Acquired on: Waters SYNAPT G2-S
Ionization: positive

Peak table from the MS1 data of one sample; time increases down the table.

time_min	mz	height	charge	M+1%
14.80	849.431	2.7e3	-	-
14.80	831.117	2.6e3	-	-
14.80	763.401	2.0e3	-	-
14.80	820.556	1.9e3	-	-
14.86	770.730	1.4e4	3	81
14.86	770.562	1.2e4	3	109
14.86	660.912	1.0e4	-	-
14.86	845.959	9.5e3	-	-
14.86	705.133	5.7e3	-	-
14.86	769.425	5.6e3	-	-
14.86	848.266	4.3e3	-	-
14.86	820.118	3.6e3	-	-
14.86	848.359	3.4e3	-	-
14.86	771.146	3.3e3	-	-
14.86	819.913	3.1e3	-	-
14.86	846.725	3.0e3	-	-
14.86	835.930	2.9e3	-	-
14.86	830.676	2.8e3	-	-
14.86	830.425	2.7e3	2	140
14.86	832.422	2.4e3	-	-
14.86	831.824	2.3e3	-	-
14.86	745.727	2.2e3	-	-
14.86	783.872	2.1e3	-	-
14.86	821.977	2.1e3	-	-
14.86	829.115	2.0e3	-	-
14.94	769.145	9.4e3	-	-
14.94	769.417	7.2e3	-	-
14.94	846.262	6.7e3	-	-
14.94	705.215	6.2e3	-	-
14.94	705.052	5.3e3	3	78
14.94	761.898	4.9e3	3	76
14.94	830.987	4.8e3	-	-
14.94	761.734	4.7e3	3	111
14.94	830.865	4.5e3	-	-
14.94	825.041	4.4e3	-	-
14.94	745.559	4.0e3	-	-
14.94	848.053	3.8e3	-	-
14.94	842.052	3.7e3	-	-
14.94	844.444	3.5e3	-	-
14.94	842.238	3.4e3	-	-
